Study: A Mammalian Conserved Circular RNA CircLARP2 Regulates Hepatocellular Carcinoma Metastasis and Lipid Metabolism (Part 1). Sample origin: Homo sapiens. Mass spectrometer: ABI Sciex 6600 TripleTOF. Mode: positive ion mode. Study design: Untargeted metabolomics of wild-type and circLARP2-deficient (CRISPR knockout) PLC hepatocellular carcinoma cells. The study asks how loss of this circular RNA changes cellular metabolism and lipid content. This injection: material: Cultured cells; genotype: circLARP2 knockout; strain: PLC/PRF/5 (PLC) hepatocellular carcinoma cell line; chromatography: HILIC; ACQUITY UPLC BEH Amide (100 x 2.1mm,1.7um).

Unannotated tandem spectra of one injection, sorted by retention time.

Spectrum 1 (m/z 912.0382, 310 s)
269.0055 -- 31
277.9988 -- 33
433.0177 -- 37
442.0029 -- 75
502.0244 -- 47
515.0227 -- 38
524.0068 -- 341
584.0301 -- 73
606.0079 -- 541
666.0282 -- 38
688.0130 -- 999
748.0359 -- 31
770.0018 -- 281
852.0252 -- 136

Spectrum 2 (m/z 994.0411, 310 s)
433.0206 -- 35
515.0068 -- 61
523.9843 -- 37
524.0068 -- 58
584.0131 -- 40
606.0218 -- 264
666.0101 -- 36
666.0391 -- 44
688.0204 -- 385
770.0135 -- 999
852.0334 -- 341
934.0242 -- 201

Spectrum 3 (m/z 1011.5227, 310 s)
268.9940 -- 663
433.0001 -- 493
515.0004 -- 878
597.0095 -- 341
597.0541 -- 273
606.0079 -- 274
679.0342 -- 341
760.9819 -- 274
761.0091 -- 274
761.0401 -- 274
770.0135 -- 450
843.0170 -- 341
851.9637 -- 341
851.9883 -- 999
852.0293 -- 390
925.0060 -- 274
934.0071 -- 459
934.0500 -- 341

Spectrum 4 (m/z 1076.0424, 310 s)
515.0195 -- 51
524.0003 -- 31
606.0183 -- 57
688.0278 -- 190
770.0252 -- 207
852.0211 -- 999
934.0242 -- 328
1016.0419 -- 339

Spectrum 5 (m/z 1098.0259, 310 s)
268.9986 -- 37
433.0001 -- 37
514.9813 -- 49
515.0004 -- 49
523.9810 -- 37
524.0164 -- 37
597.0129 -- 37
606.0045 -- 188
679.0049 -- 37
688.0167 -- 367
770.0291 -- 972
843.0007 -- 37
852.0252 -- 819
934.0157 -- 999
1015.9389 -- 48
1016.0284 -- 341
1098.0295 -- 81

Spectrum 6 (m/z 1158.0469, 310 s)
514.9908 -- 57
606.0218 -- 37
679.0195 -- 46
687.9835 -- 36
688.0130 -- 52
688.0425 -- 49
770.0175 -- 241
842.9885 -- 37
851.9965 -- 246
933.9341 -- 43
934.0328 -- 999
1016.0374 -- 349
1098.0109 -- 547

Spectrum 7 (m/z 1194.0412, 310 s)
268.9962 -- 554
433.0147 -- 606
514.9908 -- 999
597.0026 -- 554
597.0369 -- 443
678.9939 -- 683
679.0269 -- 332
760.9858 -- 332
761.0401 -- 551
843.0007 -- 551
843.0456 -- 440
925.0487 -- 443
933.9942 -- 443
934.0328 -- 443
1007.0007 -- 440
1007.0408 -- 551
1007.0676 -- 551
1098.0249 -- 443

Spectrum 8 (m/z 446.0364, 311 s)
104.9881 -- 200
128.9509 -- 200
174.0140 -- 400
195.9922 -- 200
282.0410 -- 999
282.0598 -- 400

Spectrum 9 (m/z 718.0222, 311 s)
186.9953 -- 200
226.0983 -- 200
268.9870 -- 599
338.0185 -- 200
359.9939 -- 200
390.0054 -- 200
390.0359 -- 200
412.0429 -- 200
432.9913 -- 200
433.0089 -- 200
434.0095 -- 400
441.9970 -- 400
450.9759 -- 200
454.9596 -- 200
472.0123 -- 200
494.0309 -- 999
494.0652 -- 200
515.9767 -- 200

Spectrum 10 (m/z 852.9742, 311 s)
268.9755 -- 114
269.0055 -- 171
278.0035 -- 171
359.9939 -- 114
360.0125 -- 171
442.0058 -- 284
443.0020 -- 480
523.9971 -- 554
524.0615 -- 114
525.0012 -- 930
606.0148 -- 461
606.9423 -- 170
607.0115 -- 999
607.0704 -- 226
687.9835 -- 171
688.0240 -- 114
689.0085 -- 866
771.0121 -- 229

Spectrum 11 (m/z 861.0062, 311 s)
268.9986 -- 371
432.9767 -- 248
433.0177 -- 371
450.9550 -- 248
450.9879 -- 371
451.0117 -- 248
514.9940 -- 248
524.9916 -- 248
530.9553 -- 248
532.9614 -- 371
533.0036 -- 793
533.0264 -- 248
533.0361 -- 371
614.9936 -- 979
615.0458 -- 492
697.0100 -- 999
697.0248 -- 492
779.0239 -- 371

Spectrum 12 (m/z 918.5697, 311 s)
268.9940 -- 828
350.9991 -- 144
432.9972 -- 820
442.0147 -- 144
515.0004 -- 999
523.9810 -- 304
524.0003 -- 301
597.0266 -- 334
606.0218 -- 438
679.0122 -- 250
688.0093 -- 600
761.0013 -- 150
761.0401 -- 175
769.9862 -- 314
770.0330 -- 427
843.0048 -- 151
843.0292 -- 151
852.0252 -- 343
